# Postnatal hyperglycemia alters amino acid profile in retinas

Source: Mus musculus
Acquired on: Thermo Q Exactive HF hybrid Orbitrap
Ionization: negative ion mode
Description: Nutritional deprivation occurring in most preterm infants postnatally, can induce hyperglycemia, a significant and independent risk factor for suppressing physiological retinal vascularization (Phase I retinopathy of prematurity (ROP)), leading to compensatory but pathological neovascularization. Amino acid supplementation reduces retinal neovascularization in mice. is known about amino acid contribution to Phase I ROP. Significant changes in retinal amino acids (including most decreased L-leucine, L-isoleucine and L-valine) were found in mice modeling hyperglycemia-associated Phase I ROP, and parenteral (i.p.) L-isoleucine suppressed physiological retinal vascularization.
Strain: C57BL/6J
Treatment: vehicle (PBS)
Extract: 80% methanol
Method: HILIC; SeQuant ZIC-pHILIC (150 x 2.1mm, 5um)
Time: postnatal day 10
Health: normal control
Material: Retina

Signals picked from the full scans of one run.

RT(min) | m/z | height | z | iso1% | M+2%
6.79 | 150.0218 | 3.5e4 | - | - | -
6.79 | 106.0199 | 3.3e4 | - | - | -
6.79 | 174.0772 | 2.5e4 | - | - | -
6.79 | 164.1094 | 2.4e4 | - | - | -
6.79 | 184.0619 | 2.3e4 | - | - | -
6.79 | 230.1040 | 1.9e4 | - | - | -
6.81 | 145.0507 | 1.6e5 | - | - | -
6.81 | 408.1043 | 1.6e5 | 1 | 16 | -
6.81 | 147.0664 | 6.4e4 | - | - | -
6.81 | 105.0445 | 5.5e4 | - | - | -
6.81 | 559.1029 | 3.7e4 | - | - | -
6.81 | 172.0618 | 3.6e4 | - | - | -
6.81 | 202.0724 | 3.1e4 | - | - | -
6.81 | 417.1637 | 2.2e4 | - | - | -
6.81 | 188.0565 | 2.0e4 | - | - | -
6.81 | 119.0601 | 1.8e4 | - | - | -
6.83 | 322.0916 | 8.1e4 | 1 | 13 | -
6.83 | 173.0944 | 7.8e4 | - | - | -
6.83 | 147.0439 | 7.3e4 | - | - | -
6.83 | 328.0446 | 5.5e4 | - | - | -
6.83 | 380.0973 | 5.2e4 | - | - | -
6.83 | 425.0130 | 3.1e4 | - | - | -
6.83 | 324.9858 | 3.1e4 | - | - | -
6.83 | 406.0919 | 2.3e4 | - | - | -
6.86 | 381.1156 | 5.4e4 | - | - | -
6.86 | 164.1081 | 4.6e4 | - | - | -
6.86 | 135.1154 | 3.9e4 | - | - | -
6.86 | 332.1188 | 2.4e4 | - | - | -
6.88 | 437.0673 | 5.9e4 | - | - | -
6.88 | 480.1124 | 3.9e4 | - | - | -
6.88 | 340.0829 | 3.7e4 | - | - | -
6.88 | 200.0602 | 2.8e4 | - | - | -
6.88 | 110.9981 | 2.6e4 | - | - | -
6.88 | 310.1369 | 2.4e4 | - | - | -
6.88 | 199.0716 | 1.9e4 | - | - | -
6.90 | 341.0792 | 1.5e5 | 1 | 10 | -
6.90 | 120.0442 | 3.2e4 | - | - | -
6.90 | 94.9959 | 2.8e4 | - | - | -
6.90 | 190.9876 | 2.7e4 | - | - | -
6.90 | 185.0807 | 2.4e4 | - | - | -
